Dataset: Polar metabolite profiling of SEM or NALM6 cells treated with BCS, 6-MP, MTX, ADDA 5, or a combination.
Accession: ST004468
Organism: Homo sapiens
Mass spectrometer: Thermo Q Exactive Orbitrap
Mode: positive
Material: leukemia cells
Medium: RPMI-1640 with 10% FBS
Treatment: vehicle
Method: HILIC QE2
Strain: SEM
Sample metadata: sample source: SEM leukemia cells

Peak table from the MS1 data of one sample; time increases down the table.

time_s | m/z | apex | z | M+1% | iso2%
668 | 97.029 | 2.3e5 | - | - | -
668 | 759.974 | 1.9e5 | - | - | -
668 | 232.014 | 1.9e5 | - | - | -
668 | 410.025 | 1.5e5 | - | - | -
668 | 163.133 | 1.5e5 | - | - | -
668 | 256.045 | 1.4e5 | - | - | -
668 | 81.999 | 1.4e5 | - | - | -
668 | 567.061 | 1.4e5 | - | - | -
668 | 141.018 | 1.3e5 | - | - | -
668 | 176.055 | 1.1e5 | - | - | -
668 | 243.050 | 9.3e4 | - | - | -
668 | 328.087 | 9.3e4 | - | - | -
669 | 314.108 | 6.9e5 | - | - | -
669 | 422.035 | 5.6e5 | - | - | -
669 | 277.066 | 5.2e5 | - | - | -
669 | 330.044 | 1.6e5 | - | - | -
669 | 186.040 | 1.5e5 | - | - | -
669 | 560.925 | 1.4e5 | - | - | -
669 | 191.019 | 1.2e5 | - | - | -
669 | 322.095 | 1.2e5 | - | - | -
669 | 680.478 | 1.1e5 | - | - | -
671 | 333.093 | 1.0e6 | 1 | 14 | -
671 | 627.949 | 2.1e5 | - | - | -
671 | 268.066 | 2.0e5 | - | - | -
671 | 261.061 | 1.6e5 | - | - | -
671 | 338.341 | 1.4e5 | - | - | -
671 | 429.040 | 1.3e5 | - | - | -
671 | 155.034 | 1.3e5 | - | - | -
671 | 466.132 | 1.1e5 | - | - | -
671 | 912.003 | 1.1e5 | - | - | -
671 | 330.082 | 9.6e4 | - | - | -
672 | 236.124 | 9.4e5 | - | - | -
672 | 291.129 | 4.6e5 | - | - | -
672 | 348.092 | 2.4e5 | - | - | -
672 | 184.067 | 2.4e5 | - | - | -
672 | 376.087 | 2.0e5 | - | - | -
672 | 476.101 | 1.5e5 | - | - | -
672 | 663.453 | 1.5e5 | - | - | -
672 | 426.991 | 1.3e5 | - | - | -
672 | 266.134 | 1.2e5 | - | - | -
672 | 74.060 | 1.2e5 | - | - | -
672 | 420.318 | 1.2e5 | - | - | -
672 | 198.040 | 1.1e5 | - | - | -
672 | 198.185 | 1.1e5 | - | - | -
674 | 367.087 | 3.2e5 | - | - | -
674 | 246.985 | 2.0e5 | - | - | -
674 | 403.145 | 1.9e5 | - | - | -
674 | 318.045 | 1.4e5 | - | - | -
674 | 304.077 | 1.3e5 | - | - | -
674 | 298.055 | 1.3e5 | - | - | -
674 | 579.130 | 1.3e5 | - | - | -
674 | 287.039 | 1.2e5 | - | - | -
674 | 228.232 | 1.1e5 | - | - | -
674 | 569.028 | 1.0e5 | - | - | -
674 | 212.165 | 9.8e4 | - | - | -
675 | 348.070 | 1.0e6 | - | - | -
675 | 317.061 | 6.6e5 | - | - | -
675 | 207.061 | 5.2e5 | - | - | -
675 | 407.129 | 4.0e5 | - | - | -
675 | 409.108 | 1.8e5 | - | - | -
675 | 303.047 | 1.7e5 | - | - | -
675 | 272.087 | 9.6e4 | - | - | -
675 | 220.081 | 9.5e4 | - | - | -
675 | 392.081 | 9.3e4 | - | - | -
677 | 262.056 | 1.6e5 | - | - | -
677 | 521.125 | 1.5e5 | - | - | -
677 | 364.065 | 1.2e5 | - | - | -
677 | 393.113 | 1.2e5 | - | - | -
677 | 342.043 | 9.2e4 | - | - | -
678 | 335.072 | 1.0e6 | - | - | -
678 | 387.064 | 5.0e5 | 1 | 15 | -
678 | 355.098 | 1.6e5 | - | - | -
678 | 245.040 | 1.1e5 | - | - | -
678 | 380.167 | 9.8e4 | - | - | -
680 | 88.039 | 3.3e5 | - | - | -
680 | 116.034 | 1.6e5 | - | - | -
680 | 382.078 | 1.2e5 | - | - | -
680 | 74.024 | 9.7e4 | - | - | -
681 | 359.069 | 6.5e5 | 1 | 15 | -
681 | 251.087 | 6.0e5 | - | - | -
681 | 159.040 | 4.6e5 | - | - | -
681 | 164.055 | 3.6e5 | - | - | -
681 | 442.063 | 3.0e5 | - | - | -
681 | 342.081 | 1.7e5 | - | - | -
681 | 438.123 | 1.3e5 | - | - | -
681 | 744.083 | 1.0e5 | - | - | -
681 | 450.018 | 9.6e4 | - | - | -
681 | 314.050 | 9.1e4 | - | - | -
683 | 199.032 | 1.0e6 | - | - | -
683 | 155.082 | 4.2e5 | - | - | -
683 | 316.066 | 2.9e5 | - | - | -
683 | 362.082 | 2.8e5 | - | - | -
683 | 394.109 | 2.0e5 | - | - | -
683 | 447.018 | 1.4e5 | - | - | -
683 | 227.183 | 1.0e5 | - | - | -
684 | 363.066 | 5.0e5 | - | - | -
684 | 269.038 | 4.4e5 | - | - | -
684 | 211.035 | 4.2e5 | - | - | -
684 | 181.024 | 3.8e5 | - | - | -
684 | 334.088 | 3.3e5 | - | - | -
684 | 308.061 | 2.6e5 | - | - | -
684 | 362.119 | 1.7e5 | - | - | -
684 | 462.087 | 1.4e5 | - | - | -
684 | 506.127 | 1.2e5 | - | - | -
684 | 205.082 | 1.2e5 | - | - | -
684 | 504.112 | 1.1e5 | - | - | -
686 | 391.044 | 6.0e5 | - | - | -
686 | 202.035 | 3.0e5 | - | - | -
686 | 375.114 | 2.9e5 | - | - | -
686 | 319.113 | 1.8e5 | - | - | -
686 | 382.109 | 1.7e5 | - | - | -
686 | 395.999 | 1.4e5 | - | - | -
686 | 392.118 | 9.3e4 | - | - | -
687 | 360.113 | 3.1e5 | - | - | -
689 | 365.070 | 5.5e5 | - | - | -
689 | 307.066 | 2.9e5 | - | - | -
689 | 243.050 | 1.6e5 | - | - | -
689 | 375.053 | 9.2e4 | - | - | -
690 | 441.079 | 1.8e5 | - | - | -
690 | 280.113 | 1.7e5 | - | - | -
690 | 477.099 | 1.4e5 | - | - | -
690 | 167.045 | 1.3e5 | - | - | -
690 | 241.082 | 1.0e5 | - | - | -
690 | 130.159 | 1.0e5 | - | - | -
690 | 157.061 | 9.7e4 | - | - | -
692 | 242.642 | 9.3e5 | 2 | 23 | -
692 | 470.114 | 3.1e5 | - | - | -
692 | 495.110 | 3.0e5 | 1 | 22 | -
692 | 343.054 | 2.2e5 | - | - | -
692 | 287.087 | 2.2e5 | - | - | -
692 | 350.155 | 2.0e5 | - | - | -
692 | 252.993 | 2.0e5 | - | - | -
692 | 631.169 | 1.1e5 | - | - | -
693 | 206.114 | 9.3e5 | - | - | -
693 | 352.087 | 5.8e5 | - | - | -
693 | 361.087 | 4.5e5 | - | - | -
693 | 422.092 | 1.9e5 | - | - | -
693 | 484.276 | 1.4e5 | - | - | -
693 | 424.156 | 9.3e4 | - | - | -
693 | 299.039 | 9.1e4 | - | - | -
695 | 451.119 | 8.8e5 | - | - | -
695 | 129.018 | 3.5e5 | - | - | -
695 | 162.040 | 2.8e5 | - | - | -
695 | 144.029 | 2.0e5 | - | - | -
695 | 576.131 | 1.3e5 | - | - | -
695 | 475.068 | 1.1e5 | - | - | -
695 | 468.098 | 1.1e5 | - | - | -
695 | 271.055 | 1.1e5 | - | - | -
695 | 373.087 | 1.0e5 | - | - | -
695 | 184.082 | 9.6e4 | - | - | -
695 | 330.029 | 9.1e4 | - | - | -
696 | 230.027 | 1.1e6 | 1 | 8 | -
696 | 189.051 | 8.3e5 | - | - | -
696 | 181.009 | 4.1e5 | - | - | -
696 | 246.001 | 2.8e5 | - | - | -
696 | 183.040 | 2.6e5 | - | - | -
696 | 404.025 | 2.6e5 | - | - | -
696 | 513.120 | 1.8e5 | - | - | -
696 | 432.076 | 1.3e5 | - | - | -
696 | 126.019 | 1.2e5 | - | - | -
696 | 512.047 | 1.1e5 | - | - | -
696 | 303.032 | 9.3e4 | - | - | -
698 | 147.029 | 9.4e5 | - | - | -
698 | 231.061 | 7.1e5 | - | - | -
698 | 251.027 | 2.5e5 | - | - | -
698 | 518.075 | 1.1e5 | - | - | -
698 | 327.103 | 9.9e4 | - | - | -
698 | 337.135 | 9.6e4 | - | - | -
699 | 452.122 | 1.7e5 | - | - | -
699 | 335.081 | 9.4e4 | - | - | -
699 | 507.092 | 9.2e4 | - | - | -
701 | 645.130 | 1.4e5 | - | - | -
701 | 333.043 | 1.0e5 | - | - | -
702 | 537.038 | 3.0e5 | - | - | -
702 | 437.105 | 1.6e5 | - | - | -
702 | 618.323 | 1.1e5 | - | - | -
702 | 113.023 | 9.6e4 | - | - | -
704 | 275.051 | 2.6e5 | - | - | -
704 | 469.130 | 2.4e5 | - | - | -
704 | 434.092 | 2.2e5 | - | - | -
704 | 405.075 | 2.0e5 | - | - | -
704 | 474.085 | 1.9e5 | - | - | -
704 | 457.072 | 1.3e5 | - | - | -
704 | 206.077 | 1.1e5 | - | - | -
704 | 407.092 | 1.0e5 | - | - | -
704 | 170.045 | 9.9e4 | - | - | -
704 | 190.107 | 9.5e4 | - | - | -
705 | 346.088 | 1.2e6 | 1 | 14 | -
705 | 410.092 | 1.8e5 | - | - | -
705 | 410.140 | 1.5e5 | - | - | -
705 | 450.087 | 1.2e5 | - | - | -
705 | 498.027 | 1.0e5 | - | - | -
706 | 383.093 | 7.0e5 | 1 | 14 | -
706 | 226.075 | 1.8e5 | - | - | -
706 | 274.067 | 1.8e5 | - | - | -
706 | 209.056 | 1.4e5 | - | - | -
706 | 165.030 | 1.2e5 | - | - | -
706 | 194.118 | 1.2e5 | - | - | -
706 | 444.077 | 1.1e5 | - | - | -
706 | 538.041 | 9.1e4 | - | - | -
